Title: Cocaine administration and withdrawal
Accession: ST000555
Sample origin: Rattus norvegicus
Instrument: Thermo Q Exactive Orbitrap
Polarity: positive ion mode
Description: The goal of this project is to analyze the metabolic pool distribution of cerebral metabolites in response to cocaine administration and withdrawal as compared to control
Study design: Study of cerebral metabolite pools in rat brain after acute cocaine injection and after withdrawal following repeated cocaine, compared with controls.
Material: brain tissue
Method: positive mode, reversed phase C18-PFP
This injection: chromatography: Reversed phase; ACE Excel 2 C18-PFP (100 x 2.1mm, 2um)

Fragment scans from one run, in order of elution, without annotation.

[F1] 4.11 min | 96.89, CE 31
(55.14,100) | (67.12,5) | (69.12,77) | (79.02,28)

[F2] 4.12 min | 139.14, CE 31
(57.19,1) | (69.07,100) | (70.13,2) | (81.18,1) | (83.08,10) | (93.11,2) | (95.10,6) | (97.17,5) | (107.09,1) | (111.21,1) | (121.13,23) | (122.22,1) | (139.18,4)

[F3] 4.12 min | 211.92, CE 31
(119.11,9) | (147.15,4) | (149.09,9) | (151.17,9) | (160.18,6) | (165.08,5) | (166.13,5) | (175.06,4) | (179.15,7) | (180.14,4) | (183.09,5) | (193.11,36) | (194.28,23) | (195.11,100)

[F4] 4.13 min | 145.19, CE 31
(85.13,100) | (86.19,7) | (99.07,3) | (101.11,1) | (103.13,5) | (127.07,51)

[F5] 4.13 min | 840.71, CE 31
(538.01,97) | (579.25,17) | (624.35,11) | (628.10,26) | (637.03,100) | (689.30,7) | (690.32,9) | (693.63,21) | (707.17,45) | (708.28,10) | (714.64,6) | (723.50,19) | (753.29,9) | (828.87,34)

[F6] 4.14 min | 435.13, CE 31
(305.88,1) | (320.60,1) | (335.10,1) | (416.30,1) | (418.15,1) | (423.66,100)

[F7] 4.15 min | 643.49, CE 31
(199.19,12) | (221.05,25) | (229.63,21) | (243.04,13) | (251.42,32) | (265.19,14) | (273.59,32) | (295.68,27) | (317.37,16) | (515.36,12) | (590.67,26) | (612.80,38) | (626.11,100) | (626.76,32)

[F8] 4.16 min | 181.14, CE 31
(132.26,5) | (133.17,61) | (134.09,100) | (135.12,24) | (136.18,2) | (138.25,1) | (149.06,17) | (152.10,1) | (161.02,2) | (162.04,4) | (163.07,3) | (164.19,2)

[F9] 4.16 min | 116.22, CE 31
(70.10,100) | (71.19,2) | (84.07,15) | (88.14,1) | (116.16,2)

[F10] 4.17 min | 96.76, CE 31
(55.17,34) | (68.12,6) | (69.15,77) | (79.16,100) | (80.86,11)

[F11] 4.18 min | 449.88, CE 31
(273.51,2) | (291.26,1) | (295.58,1) | (305.78,1) | (320.39,2) | (349.78,1) | (433.25,36) | (438.29,100) | (439.93,1)

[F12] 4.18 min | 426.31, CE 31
(306.22,2) | (309.20,2) | (324.28,10) | (325.32,1) | (352.27,3) | (353.31,2) | (365.29,3) | (380.28,100) | (381.31,24) | (382.36,16) | (383.31,4) | (408.37,1)

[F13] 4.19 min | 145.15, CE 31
(85.11,100) | (86.10,6) | (99.07,3) | (101.08,1) | (103.19,5) | (127.05,51)

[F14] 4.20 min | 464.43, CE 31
(221.15,1) | (243.20,1) | (251.59,1) | (273.56,1) | (295.44,1) | (305.82,2) | (320.48,1) | (335.15,1) | (364.41,1) | (452.94,100) | (453.80,3)

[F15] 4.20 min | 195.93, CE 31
(133.13,4) | (134.13,9) | (135.22,8) | (137.18,6) | (138.21,4) | (149.12,4) | (151.07,5) | (154.10,11) | (163.30,23) | (163.98,100) | (168.23,4) | (177.12,15) | (178.08,17) | (179.16,6)

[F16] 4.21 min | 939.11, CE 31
(429.29,53) | (725.58,50) | (791.08,73) | (833.65,41) | (870.79,44) | (871.68,60) | (882.84,41) | (895.41,56) | (909.38,58) | (912.02,55) | (918.06,45) | (919.20,87) | (920.34,100) | (925.72,58)

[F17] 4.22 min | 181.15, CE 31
(132.32,5) | (133.17,57) | (134.15,100) | (135.11,21) | (136.21,2) | (138.24,1) | (149.00,13) | (160.94,2) | (162.00,4) | (163.05,3)

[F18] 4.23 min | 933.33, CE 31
(429.35,11) | (537.83,11) | (538.47,10) | (637.15,39) | (707.24,21) | (719.31,30) | (738.39,34) | (739.09,26) | (795.11,16) | (832.38,19) | (833.44,30) | (858.35,21) | (858.97,39) | (864.90,100)

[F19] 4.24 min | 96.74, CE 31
(53.06,2) | (55.12,47) | (69.14,100) | (79.24,80)

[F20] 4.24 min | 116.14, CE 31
(70.09,100) | (84.08,11) | (88.08,1) | (97.13,1) | (98.09,1) | (116.18,1)

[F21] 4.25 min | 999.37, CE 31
(501.34,4) | (803.40,4) | (870.64,3) | (875.83,11) | (911.80,3) | (918.02,19) | (923.63,6) | (932.47,63) | (934.40,11) | (935.71,5) | (949.61,22) | (955.50,100) | (956.49,5) | (957.51,3)

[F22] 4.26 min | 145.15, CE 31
(85.11,100) | (86.10,7) | (99.09,3) | (101.01,1) | (103.19,5) | (127.06,48)

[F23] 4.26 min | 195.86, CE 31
(133.05,4) | (134.29,4) | (135.18,6) | (137.10,7) | (138.18,4) | (149.10,5) | (151.13,5) | (154.14,11) | (163.20,25) | (164.03,100) | (167.20,4) | (177.03,13) | (178.04,19) | (179.00,5)

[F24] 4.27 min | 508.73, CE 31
(221.09,2) | (229.53,2) | (251.71,3) | (273.47,3) | (291.33,3) | (300.17,2) | (305.85,3) | (320.46,4) | (335.15,4) | (349.74,4) | (364.46,2) | (379.09,3) | (467.71,2) | (497.00,100)

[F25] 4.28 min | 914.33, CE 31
(731.42,3) | (775.17,3) | (775.96,2) | (831.51,4) | (851.76,2) | (856.27,8) | (876.18,6) | (876.94,6) | (877.82,4) | (881.15,86) | (882.33,2) | (884.75,100) | (898.20,5) | (898.86,2)

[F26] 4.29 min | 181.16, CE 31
(132.28,5) | (133.17,61) | (134.15,100) | (135.12,26) | (136.18,2) | (138.22,1) | (148.98,20) | (161.05,2) | (162.07,4) | (163.07,4)

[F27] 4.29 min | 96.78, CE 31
(55.09,27) | (67.12,9) | (68.97,100) | (79.22,48) | (97.01,4)

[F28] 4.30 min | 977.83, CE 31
(840.97,38) | (885.94,100) | (895.20,41) | (919.55,39) | (932.34,93) | (933.12,43) | (941.32,39) | (943.83,53) | (946.92,50) | (955.74,54) | (958.48,57) | (959.14,42) | (961.76,39) | (966.00,40)

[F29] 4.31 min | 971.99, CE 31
(890.23,75) | (893.04,37) | (898.94,39) | (903.56,47) | (907.54,50) | (909.99,43) | (918.79,45) | (927.35,100) | (928.10,56) | (930.65,37) | (936.67,33) | (950.51,70) | (953.21,49) | (954.12,57)

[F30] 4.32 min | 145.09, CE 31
(85.12,100) | (86.13,6) | (99.13,3) | (101.00,2) | (103.11,5) | (126.10,1) | (127.06,46)
